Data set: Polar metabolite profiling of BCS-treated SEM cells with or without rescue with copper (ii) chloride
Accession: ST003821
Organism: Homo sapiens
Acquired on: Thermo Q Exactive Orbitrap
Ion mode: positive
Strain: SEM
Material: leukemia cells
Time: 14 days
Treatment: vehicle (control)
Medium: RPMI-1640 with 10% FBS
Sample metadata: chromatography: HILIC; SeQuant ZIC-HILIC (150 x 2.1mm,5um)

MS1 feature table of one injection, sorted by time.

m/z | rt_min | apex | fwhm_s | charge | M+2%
396.197 | 6.18 | 1.0e5 | 71 | - | -
200.165 | 6.18 | 8.6e4 | 78 | - | -
215.051 | 6.18 | 8.3e4 | 9 | - | -
127.075 | 6.18 | 6.7e4 | 26 | - | -
155.034 | 6.21 | 4.5e5 | 40 | - | -
817.929 | 6.21 | 3.5e5 | 34 | - | -
267.084 | 6.21 | 1.0e5 | 66 | - | -
286.097 | 6.21 | 8.8e4 | 32 | - | -
228.123 | 6.21 | 8.8e4 | 66 | - | -
299.073 | 6.21 | 8.6e4 | 56 | - | -
84.044 | 6.21 | 7.9e4 | 12 | - | -
244.053 | 6.21 | 7.6e4 | 69 | - | -
353.022 | 6.21 | 7.0e4 | 12 | - | -
256.175 | 6.21 | 6.9e4 | 22 | - | -
339.025 | 6.23 | 6.4e5 | 71 | 1 | -
134.118 | 6.23 | 2.5e5 | 24 | - | -
734.001 | 6.23 | 9.5e4 | 41 | - | -
321.015 | 6.23 | 9.4e4 | 23 | - | -
276.195 | 6.23 | 9.1e4 | 66 | - | -
312.126 | 6.23 | 9.0e4 | 47 | - | -
516.037 | 6.23 | 8.8e4 | 24 | - | -
214.099 | 6.23 | 8.7e4 | 49 | - | -
282.115 | 6.23 | 6.1e4 | 12 | - | -
172.116 | 6.26 | 2.2e5 | 87 | - | -
404.980 | 6.26 | 2.0e5 | 35 | - | -
238.090 | 6.26 | 1.0e5 | 60 | - | -
146.118 | 6.26 | 7.2e4 | 69 | - | -
831.905 | 6.26 | 7.2e4 | 26 | - | -
496.938 | 6.28 | 1.9e5 | 56 | - | -
254.084 | 6.28 | 1.2e5 | 47 | - | -
386.161 | 6.28 | 7.9e4 | 50 | - | -
337.052 | 6.28 | 6.2e4 | 19 | - | -
356.278 | 6.28 | 5.4e4 | 18 | - | -
201.087 | 6.31 | 2.0e5 | 22 | - | -
156.064 | 6.31 | 1.5e5 | 25 | - | -
681.477 | 6.31 | 1.1e5 | 63 | - | -
198.185 | 6.31 | 1.0e5 | 75 | - | -
119.081 | 6.31 | 7.9e4 | 15 | - | -
457.303 | 6.31 | 7.4e4 | 59 | - | -
435.218 | 6.31 | 7.2e4 | 50 | - | -
126.091 | 6.31 | 6.9e4 | 69 | - | -
198.113 | 6.31 | 6.7e4 | 62 | - | -
123.092 | 6.31 | 5.6e4 | 12 | - | -
130.159 | 6.33 | 3.4e5 | 24 | - | -
138.054 | 6.33 | 1.5e5 | 13 | - | -
198.149 | 6.33 | 1.0e5 | 60 | - | -
136.062 | 6.33 | 8.2e4 | 55 | - | -
519.259 | 6.33 | 7.5e4 | 30 | - | -
462.361 | 6.33 | 7.5e4 | 9 | - | -
477.367 | 6.33 | 6.9e4 | 50 | - | -
183.077 | 6.33 | 6.5e4 | 9 | - | -
185.165 | 6.36 | 1.7e5 | 25 | - | -
235.080 | 6.36 | 1.1e5 | 61 | - | -
143.082 | 6.36 | 7.8e4 | 22 | - | -
186.149 | 6.36 | 7.4e4 | 56 | - | -
136.076 | 6.36 | 6.9e4 | 47 | - | -
466.906 | 6.36 | 6.3e4 | 47 | - | -
450.932 | 6.38 | 1.6e5 | 58 | - | -
192.138 | 6.38 | 1.2e5 | 60 | - | -
518.982 | 6.38 | 8.9e4 | 25 | - | -
107.070 | 6.38 | 8.2e4 | 74 | - | -
351.045 | 6.38 | 7.2e4 | 22 | - | -
388.341 | 6.38 | 6.7e4 | 47 | - | -
155.082 | 6.38 | 5.6e4 | 21 | - | -
104.053 | 6.41 | 6.8e5 | 21 | - | -
852.881 | 6.41 | 1.7e5 | 32 | - | -
208.170 | 6.41 | 7.7e4 | 72 | - | -
630.045 | 6.43 | 6.8e5 | 53 | 1 | 15
836.906 | 6.43 | 4.8e5 | 37 | 1 | 28
155.075 | 6.43 | 2.7e5 | 21 | - | -
156.079 | 6.43 | 2.4e5 | 22 | - | -
159.092 | 6.43 | 1.7e5 | 22 | - | -
646.020 | 6.43 | 8.5e4 | 32 | - | -
108.060 | 6.43 | 7.5e4 | 15 | - | -
140.053 | 6.43 | 5.7e4 | 15 | - | -
204.087 | 6.45 | 2.2e5 | 49 | - | -
118.065 | 6.45 | 1.9e5 | 29 | - | -
157.079 | 6.45 | 9.0e4 | 22 | - | -
398.113 | 6.45 | 8.9e4 | 15 | - | -
157.064 | 6.45 | 8.3e4 | 15 | - | -
111.059 | 6.45 | 7.8e4 | 15 | - | -
130.065 | 6.45 | 6.4e4 | 15 | - | -
87.044 | 6.45 | 6.3e4 | 43 | - | -
137.045 | 6.48 | 5.4e5 | 21 | - | -
146.060 | 6.48 | 3.5e5 | 19 | - | -
157.071 | 6.48 | 2.8e5 | 22 | - | -
144.081 | 6.48 | 2.0e5 | 18 | - | -
370.118 | 6.48 | 1.6e5 | 18 | - | -
132.081 | 6.48 | 1.4e5 | 21 | - | -
260.113 | 6.48 | 1.0e5 | 34 | - | -
170.060 | 6.48 | 9.7e4 | 15 | - | -
151.057 | 6.48 | 9.3e4 | 9 | - | -
123.040 | 6.48 | 7.2e4 | 43 | - | -
216.196 | 6.48 | 7.2e4 | 15 | - | -
230.139 | 6.48 | 6.5e4 | 9 | - | -
136.105 | 6.48 | 6.4e4 | 10 | - | -
169.049 | 6.48 | 5.8e4 | 12 | - | -
173.117 | 6.48 | 5.5e4 | 10 | - | -
140.044 | 6.50 | 5.5e5 | 21 | - | -
123.055 | 6.50 | 1.8e5 | 18 | - | -
